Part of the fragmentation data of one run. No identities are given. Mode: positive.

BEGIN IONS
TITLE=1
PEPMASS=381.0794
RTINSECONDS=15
138.0539 5
263.0600 7
381.0796 100
END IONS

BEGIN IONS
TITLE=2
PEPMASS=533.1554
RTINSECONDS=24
182.0334 17
191.0386 37
200.0437 27
263.0596 34
272.0649 39
281.0695 31
321.0476 17
344.0844 13
353.0905 43
362.0966 100
END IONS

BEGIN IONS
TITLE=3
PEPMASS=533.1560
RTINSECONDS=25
182.0324 16
191.0394 42
200.0433 21
263.0600 29
272.0655 54
281.0704 20
321.0490 14
344.0866 12
353.0913 42
362.0970 100
END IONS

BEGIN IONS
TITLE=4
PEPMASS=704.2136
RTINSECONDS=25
145.0495 4
163.0605 11
272.0657 2
281.0699 1
325.1126 4
353.0914 4
362.0966 23
363.0995 1
365.1054 100
366.1084 6
END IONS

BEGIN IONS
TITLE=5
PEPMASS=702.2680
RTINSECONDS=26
127.0395 6
145.0499 20
163.0604 66
272.0653 5
325.1127 25
343.1234 7
353.0906 19
362.0961 100
363.0969 7
365.1042 17
END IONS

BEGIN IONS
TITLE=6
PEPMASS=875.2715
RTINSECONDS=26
272.0622 1
353.0916 4
362.0965 100
363.0985 10
364.0946 2
533.1533 12
533.6553 4
534.1531 2
END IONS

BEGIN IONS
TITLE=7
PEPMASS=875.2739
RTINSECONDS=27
281.0683 2
353.0909 4
362.0962 100
363.0979 8
364.0965 2
533.1532 10
533.6556 5
534.1542 1
535.1627 1
END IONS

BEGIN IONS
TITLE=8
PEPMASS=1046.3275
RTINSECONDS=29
163.0608 4
325.1152 7
343.1242 4
360.1536 2
362.0966 100
363.0985 6
365.1046 19
533.1544 47
533.6560 15
534.1600 5
END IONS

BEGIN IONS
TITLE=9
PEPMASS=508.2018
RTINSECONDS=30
103.0558 3
120.0813 100
121.0825 9
131.0496 4
145.0496 4
149.0599 5
166.0860 73
167.0904 5
191.0400 3
365.1062 11
END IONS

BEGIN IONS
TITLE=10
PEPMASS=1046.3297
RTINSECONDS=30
163.0605 4
325.1151 4
343.1248 4
362.0968 100
363.0986 8
364.0893 3
365.1015 17
533.1537 45
533.6564 17
534.1558 6
END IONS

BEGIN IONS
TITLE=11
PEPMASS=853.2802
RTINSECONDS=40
163.0652 3
168.0650 9
186.0756 10
204.0860 28
365.1050 12
366.1399 12
508.1517 4
511.1651 100
512.1651 12
513.1623 6
END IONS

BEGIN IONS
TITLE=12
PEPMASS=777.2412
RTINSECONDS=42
264.0629 10
277.0005 24
337.0162 10
345.0945 12
362.0992 76
365.0994 19
379.0298 13
433.0197 30
434.0237 18
435.1232 100
END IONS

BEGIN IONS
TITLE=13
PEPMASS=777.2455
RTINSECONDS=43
264.0671 18
272.0616 14
277.0002 23
362.0981 90
365.1043 14
397.0422 25
433.0203 44
435.0131 19
435.1243 100
436.1342 22
END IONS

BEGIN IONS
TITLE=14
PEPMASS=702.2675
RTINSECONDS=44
145.0495 7
163.0604 44
263.0617 6
272.0663 11
281.0715 8
325.1114 15
353.0904 19
362.0974 100
363.1019 7
365.1054 16
END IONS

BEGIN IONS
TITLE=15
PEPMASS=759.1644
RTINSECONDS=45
261.0261 16
279.0382 57
321.0512 92
417.0471 38
419.0428 21
435.0595 59
437.0499 15
483.1021 100
603.1436 46
604.1537 18
END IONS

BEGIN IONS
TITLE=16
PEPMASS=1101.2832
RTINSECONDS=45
362.1068 13
365.1081 12
417.0467 18
435.0552 35
483.1016 19
603.1456 100
604.1597 13
723.1883 19
759.1581 43
761.1616 19
END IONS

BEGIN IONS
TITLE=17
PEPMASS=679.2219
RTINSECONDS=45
182.0290 3
261.0215 4
272.0695 3
329.0284 5
337.1007 10
365.1053 100
366.1103 16
367.1198 5
435.1248 6
436.1365 4
END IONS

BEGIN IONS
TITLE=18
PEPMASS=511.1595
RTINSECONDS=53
182.0322 9
261.0302 14
262.0276 12
275.0416 12
279.0369 70
297.0510 12
321.0515 17
365.1083 100
366.1020 11
417.0458 10
END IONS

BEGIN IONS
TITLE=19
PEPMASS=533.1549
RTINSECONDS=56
182.0335 29
191.0412 22
200.0455 16
263.0635 15
272.0630 34
321.0506 12
344.0873 15
353.0922 37
362.0942 100
363.0995 14
END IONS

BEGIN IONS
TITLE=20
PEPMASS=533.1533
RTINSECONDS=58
182.0338 28
191.0386 50
200.0432 20
261.0272 18
263.0639 23
272.0664 35
279.0382 21
281.0695 39
353.0888 28
362.0948 100
END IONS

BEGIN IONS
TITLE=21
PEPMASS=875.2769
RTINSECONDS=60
353.0970 7
362.0964 100
363.1009 6
364.1182 7
365.1022 18
524.0096 7
533.1647 8
533.6525 13
534.1692 6
551.9536 6
END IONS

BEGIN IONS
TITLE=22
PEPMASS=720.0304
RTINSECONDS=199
183.1506 100
254.1597 34
382.2522 41
431.2841 41
576.2623 37
588.3489 55
692.3848 52
693.7996 40
694.8089 35
715.3983 44
END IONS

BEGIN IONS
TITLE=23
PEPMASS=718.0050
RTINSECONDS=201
116.0702 100
183.1495 81
185.0912 63
215.1413 67
227.1044 68
254.1671 76
258.1461 67
371.2233 77
382.2587 61
668.4020 76
END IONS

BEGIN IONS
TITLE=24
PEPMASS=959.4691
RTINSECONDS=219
183.1510 12
184.1519 5
189.1234 5
211.1432 14
212.1567 4
286.1757 100
287.1790 13
858.4211 5
887.6740 7
887.9111 4
END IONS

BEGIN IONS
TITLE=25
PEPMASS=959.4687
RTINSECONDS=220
183.1481 15
211.1427 8
212.1486 11
286.1763 100
287.1725 7
419.0755 7
644.0070 7
695.9182 7
858.9080 7
957.5025 6
END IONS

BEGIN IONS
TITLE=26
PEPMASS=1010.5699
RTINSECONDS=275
169.1332 78
197.1294 82
280.1629 77
325.1855 100
396.2227 80
426.2331 66
509.3087 69
572.3281 76
622.3931 64
862.4811 64
END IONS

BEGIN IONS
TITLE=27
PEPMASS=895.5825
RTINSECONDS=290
115.0876 36
120.0802 30
136.0751 42
183.1480 72
211.1431 55
226.1206 100
340.1662 53
410.2460 34
453.2459 36
473.2386 39
END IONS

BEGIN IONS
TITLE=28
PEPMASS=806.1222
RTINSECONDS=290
136.0752 43
183.1479 45
198.1248 45
211.1421 52
226.1175 100
227.1034 51
244.1635 36
245.1287 52
340.1596 36
600.2740 35
END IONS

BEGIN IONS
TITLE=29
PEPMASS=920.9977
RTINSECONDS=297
183.1474 48
198.1234 28
211.1428 27
226.1187 100
226.1524 22
295.1763 18
323.1718 25
354.1793 25
507.2246 17
624.3721 18
END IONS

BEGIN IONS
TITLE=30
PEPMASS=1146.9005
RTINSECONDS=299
183.1468 41
211.1441 54
226.1169 100
227.1242 20
309.1514 20
323.1682 28
436.2567 27
511.2844 26
598.2979 22
624.3722 19
END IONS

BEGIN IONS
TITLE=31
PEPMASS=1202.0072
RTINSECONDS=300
183.1498 56
211.1423 26
226.1204 100
327.1647 25
436.2548 46
511.2875 28
598.3031 25
624.3685 43
687.3782 66
687.8823 67
END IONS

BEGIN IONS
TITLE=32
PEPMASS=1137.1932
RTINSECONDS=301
101.0700 26
120.0821 19
183.1497 43
211.1424 82
226.1178 100
323.1733 20
436.2552 48
470.2418 24
507.2252 22
511.2825 26
END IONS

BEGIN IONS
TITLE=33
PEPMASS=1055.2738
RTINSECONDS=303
183.1485 66
198.1235 28
211.1450 46
226.1169 100
354.1729 25
367.2338 17
410.2404 26
436.2528 28
453.2455 21
946.5453 20
END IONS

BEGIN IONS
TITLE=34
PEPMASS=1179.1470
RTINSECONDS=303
183.1492 29
198.1243 17
211.1444 25
226.1196 100
227.1223 21
323.1703 28
341.1817 38
436.2548 43
511.2881 21
624.3693 17
END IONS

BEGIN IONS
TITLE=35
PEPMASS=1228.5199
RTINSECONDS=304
169.1448 24
183.1493 23
211.1452 32
226.1183 100
309.1484 24
323.1772 14
422.2416 14
436.2595 18
624.3698 15
729.4053 14
END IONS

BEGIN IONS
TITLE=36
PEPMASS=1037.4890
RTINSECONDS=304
115.0856 17
183.1488 50
198.1240 17
211.1436 38
226.1175 100
245.1276 18
282.1773 16
323.1715 19
436.2574 17
624.3691 16
END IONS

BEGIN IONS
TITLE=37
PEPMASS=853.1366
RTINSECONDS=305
115.0862 23
183.1493 50
198.1229 18
211.1427 39
226.1180 100
233.1281 19
323.1728 43
327.1678 19
507.2218 19
697.3732 17
END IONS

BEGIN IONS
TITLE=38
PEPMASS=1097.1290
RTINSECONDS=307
183.1507 38
198.1228 19
211.1478 15
226.1170 100
227.1014 14
323.1723 25
327.1613 16
453.2455 14
511.2959 23
697.3672 14
END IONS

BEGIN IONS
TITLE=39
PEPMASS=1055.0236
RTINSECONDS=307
169.1348 17
183.1491 26
198.1233 16
211.1435 32
217.1328 18
226.1181 100
323.1675 18
354.1773 22
436.2528 27
511.2928 14
END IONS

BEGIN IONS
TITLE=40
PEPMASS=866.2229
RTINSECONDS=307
115.0880 26
169.1372 28
183.1517 28
198.1229 22
200.1428 26
211.1458 51
212.1406 25
226.1161 100
226.1528 30
243.1423 23
END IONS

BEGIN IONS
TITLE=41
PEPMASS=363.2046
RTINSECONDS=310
131.0032 8
183.0685 13
184.0722 8
201.0826 17
219.0911 13
232.1140 6
237.1000 100
238.1053 25
265.1005 7
301.9430 6
END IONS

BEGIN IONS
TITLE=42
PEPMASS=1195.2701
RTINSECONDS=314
183.1487 30
211.1439 49
226.1184 100
268.1297 64
286.1395 53
323.1697 31
381.2115 52
399.2231 37
436.2538 39
598.3055 32
END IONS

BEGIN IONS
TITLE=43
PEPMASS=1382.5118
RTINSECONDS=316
183.1486 44
226.1208 62
244.1646 45
268.1660 73
410.2394 85
566.3264 48
584.3063 52
1285.7064 44
1363.7339 100
1364.7402 76
END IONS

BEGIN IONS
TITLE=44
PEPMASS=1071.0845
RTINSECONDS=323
183.1501 53
211.1449 38
212.1460 21
226.1170 100
354.1786 23
436.2535 21
511.2855 23
598.3050 19
624.3776 24
697.3668 22
END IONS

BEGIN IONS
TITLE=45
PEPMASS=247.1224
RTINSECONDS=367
123.0119 5
168.0273 5
168.9824 5
172.0779 5
193.0766 5
204.1066 7
211.0995 30
229.1137 19
230.1161 5
247.1192 100
END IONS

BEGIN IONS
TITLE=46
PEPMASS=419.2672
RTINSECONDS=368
211.0983 14
229.1112 19
247.1212 78
247.2791 3
248.1279 8
265.1314 100
266.1353 6
283.1424 9
284.1498 4
401.2581 5
END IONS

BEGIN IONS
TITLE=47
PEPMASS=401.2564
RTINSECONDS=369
211.1014 7
229.1107 23
247.1206 88
248.1246 11
249.1673 5
265.1318 100
266.1353 22
283.1423 20
291.1602 8
309.1768 6
END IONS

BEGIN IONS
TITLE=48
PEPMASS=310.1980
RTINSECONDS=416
160.9925 8
182.0829 6
200.8710 6
219.1736 18
236.8809 7
239.1339 9
257.1417 29
275.1529 100
293.1637 35
294.1679 7
END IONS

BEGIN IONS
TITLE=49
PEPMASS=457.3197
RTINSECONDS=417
239.1320 15
240.1329 1
257.1424 27
258.1439 3
275.1525 100
276.1581 11
277.1841 6
293.1635 41
294.1667 5
311.1730 5
END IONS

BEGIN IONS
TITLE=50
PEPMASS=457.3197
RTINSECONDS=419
239.1313 13
257.1434 17
258.1445 2
275.1527 100
276.1550 10
277.1833 6
278.1867 2
293.1631 45
294.1655 8
311.1722 3
END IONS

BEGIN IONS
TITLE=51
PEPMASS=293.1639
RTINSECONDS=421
239.1340 24
240.1356 5
249.2224 3
257.1407 25
258.1456 5
275.1518 100
275.3163 3
276.1586 15
277.1824 4
293.1617 30
END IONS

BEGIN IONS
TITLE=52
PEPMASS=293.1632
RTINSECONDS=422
212.9588 4
216.0134 4
227.0712 4
239.1303 29
257.1415 30
258.1439 5
259.1564 5
275.1548 100
276.1568 22
293.1628 69
END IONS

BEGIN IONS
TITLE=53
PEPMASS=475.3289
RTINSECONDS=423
239.1325 13
257.1423 19
258.1434 6
275.1528 100
276.1575 16
277.0990 6
293.1629 43
294.1636 9
311.1713 10
439.3049 4
END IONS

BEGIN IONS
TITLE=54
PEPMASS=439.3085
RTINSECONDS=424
219.0511 4
237.0936 4
239.1340 13
243.1241 4
244.1100 4
257.1436 15
275.1516 100
276.1533 7
293.1636 26
311.1780 5
END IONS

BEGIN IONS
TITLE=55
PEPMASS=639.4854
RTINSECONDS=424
184.0724 10
198.0640 7
239.1313 9
257.1464 23
275.1536 100
276.1526 17
293.1628 37
294.1748 7
341.2054 21
341.2425 7
END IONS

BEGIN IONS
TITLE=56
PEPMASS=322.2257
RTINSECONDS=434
131.0011 22
149.0115 14
167.0201 35
223.0505 29
267.1617 38
285.1725 45
286.1768 13
303.1827 100
304.1861 12
305.1870 12
END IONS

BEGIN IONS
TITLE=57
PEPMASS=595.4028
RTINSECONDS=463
301.2018 2
313.2796 1
317.1796 67
317.2494 1
318.1800 11
319.1880 3
335.1884 100
336.1935 17
337.1996 3
353.1968 1
END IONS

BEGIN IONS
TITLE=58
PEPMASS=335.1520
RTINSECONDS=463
140.9855 41
149.0125 25
153.9950 17
167.0020 18
174.9877 25
185.0084 20
189.0080 26
317.1779 100
318.1826 19
333.1485 27
END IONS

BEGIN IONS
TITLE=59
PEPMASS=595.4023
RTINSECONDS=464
301.2009 2
317.1792 69
318.1810 16
319.1862 2
335.1893 100
336.1926 19
337.1941 4
339.2852 1
353.2046 3
358.2069 2
END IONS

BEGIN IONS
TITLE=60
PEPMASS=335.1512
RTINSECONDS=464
140.9845 10
149.0097 9
153.9922 11
154.9998 9
166.9979 17
174.9950 8
175.0224 11
179.0124 8
317.1784 100
318.1827 14
END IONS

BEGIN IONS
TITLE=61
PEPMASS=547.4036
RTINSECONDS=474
184.0772 3
293.1784 28
294.1860 5
311.1900 87
312.1965 16
313.2229 2
329.1991 100
330.2031 12
331.2070 3
331.2402 4
END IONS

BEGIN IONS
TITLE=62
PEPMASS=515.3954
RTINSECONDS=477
112.0286 24
167.0227 33
223.0497 46
231.1422 73
313.2044 49
331.2145 100
350.2567 46
350.7607 34
387.2397 59
405.2500 25
END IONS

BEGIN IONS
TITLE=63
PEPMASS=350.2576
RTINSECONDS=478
112.0302 12
131.0028 12
149.0080 14
223.0446 33
257.2468 12
295.1923 18
313.2043 60
313.2723 15
331.2160 100
332.2254 16
END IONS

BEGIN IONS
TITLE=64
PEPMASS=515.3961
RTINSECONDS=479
149.0127 37
167.0232 33
223.0507 69
231.1450 30
295.1934 38
313.2072 40
313.2819 38
331.2152 100
350.2587 77
350.7583 45
END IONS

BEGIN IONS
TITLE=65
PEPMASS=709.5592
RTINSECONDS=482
184.0730 4
343.1957 3
353.2660 100
354.2730 24
361.2044 5
369.1794 2
378.2699 3
379.2827 94
380.2832 14
381.2935 4
END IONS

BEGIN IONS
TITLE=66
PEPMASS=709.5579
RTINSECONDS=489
184.0760 5
337.1687 4
351.2497 3
353.2650 39
354.2744 9
355.2047 2
379.1425 2
379.2805 100
380.2882 23
381.2900 3
END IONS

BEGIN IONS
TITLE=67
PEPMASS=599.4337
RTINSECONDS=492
117.1061 2
319.1918 20
319.3285 2
320.2013 7
337.2042 100
337.2728 2
338.2107 19
339.2384 3
355.2173 21
356.2202 7
END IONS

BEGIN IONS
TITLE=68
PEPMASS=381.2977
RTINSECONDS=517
131.0001 32
153.0232 48
167.0391 31
170.9969 43
172.9929 43
174.9929 63
185.0100 63
189.0076 100
199.0265 49
203.0216 59
END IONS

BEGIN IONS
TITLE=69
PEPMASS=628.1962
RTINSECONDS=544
167.0547 21
223.0632 38
225.0453 56
285.0125 53
299.0622 52
355.0702 100
356.0702 50
357.0645 23
371.1036 30
373.0832 25
END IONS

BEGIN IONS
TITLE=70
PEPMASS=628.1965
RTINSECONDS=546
223.0639 41
285.0110 45
299.0636 36
300.0712 18
355.0697 100
356.0656 20
359.0303 24
371.1022 27
373.0897 19
374.0851 15
END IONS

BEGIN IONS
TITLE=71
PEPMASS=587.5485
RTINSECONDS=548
115.0755 5
165.0327 8
176.1348 7
225.1172 7
276.0186 7
280.9386 6
300.1656 6
388.9620 5
398.3390 6
587.5502 100
END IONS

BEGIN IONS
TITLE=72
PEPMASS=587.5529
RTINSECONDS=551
111.1212 3
139.0361 3
169.0171 4
221.1542 3
338.1039 3
341.3105 4
391.9571 3
401.2177 4
506.3628 3
587.5510 100
END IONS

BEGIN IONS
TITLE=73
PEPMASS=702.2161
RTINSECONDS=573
184.0745 85
223.0647 42
285.0105 26
299.0627 70
355.0707 100
356.0714 37
357.0668 24
359.0297 60
371.1035 30
429.0912 28
END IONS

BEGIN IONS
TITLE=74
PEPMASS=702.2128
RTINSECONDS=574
184.0736 75
223.0654 28
225.0423 26
285.0107 24
299.0612 44
355.0732 100
356.0720 21
357.0702 24
359.0317 53
373.0801 22
END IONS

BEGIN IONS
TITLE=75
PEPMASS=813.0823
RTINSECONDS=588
184.0747 100
233.1759 14
389.2489 21
447.2889 14
505.3432 12
619.4042 11
621.4225 20
679.4556 18
680.4728 14
737.5035 13
END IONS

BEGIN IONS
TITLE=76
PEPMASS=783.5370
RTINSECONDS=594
157.1191 5
184.0735 100
185.0760 5
233.1819 5
291.2214 5
417.2502 9
475.2885 7
476.2919 5
533.3259 8
765.4849 6
END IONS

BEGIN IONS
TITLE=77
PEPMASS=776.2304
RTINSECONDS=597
223.0630 20
225.0434 18
285.0106 24
299.0614 43
355.0715 100
356.0724 47
359.0288 42
360.0363 17
371.1017 27
429.0871 26
END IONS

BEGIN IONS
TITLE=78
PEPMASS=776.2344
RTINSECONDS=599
223.0630 41
225.0431 18
285.0109 29
299.0611 86
355.0714 100
356.0755 35
357.0677 19
359.0291 54
371.1021 30
429.0888 19
END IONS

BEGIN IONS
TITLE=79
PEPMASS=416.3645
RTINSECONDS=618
107.0519 5
122.0740 6
150.0684 24
151.0747 100
152.0814 15
163.0766 3
177.0927 12
177.1378 3
191.1069 14
416.3627 16
END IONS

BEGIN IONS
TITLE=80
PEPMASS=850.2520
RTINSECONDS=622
223.0656 22
285.0085 22
299.0634 54
355.0715 100
356.0731 33
357.0708 28
359.0267 38
371.0990 31
373.0810 23
429.0883 27
END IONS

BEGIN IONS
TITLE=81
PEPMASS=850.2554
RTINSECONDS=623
223.0629 18
285.0123 12
299.0654 32
355.0701 100
356.0691 33
357.0730 22
359.0285 48
371.0997 15
429.0914 24
445.1201 18
END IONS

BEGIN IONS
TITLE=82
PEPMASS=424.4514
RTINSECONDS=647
116.1111 7
172.1759 4
176.9819 4
199.0315 5
200.2007 22
226.0985 4
227.1990 5
237.0561 5
256.2620 9
424.4540 100
END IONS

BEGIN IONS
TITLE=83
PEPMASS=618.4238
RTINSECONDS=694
117.0567 28
191.1480 23
229.0606 29
269.9312 26
393.9685 37
413.9797 20
455.9985 21
477.9853 56
540.0120 100
558.0259 22
END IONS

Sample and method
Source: Homo sapiens
MS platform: maXis
Clinical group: healthy
Method: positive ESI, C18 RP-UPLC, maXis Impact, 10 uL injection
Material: breast milk
Extract: methanol-water (4:1)
Tags: breast milk, GNPS, SEED CMI
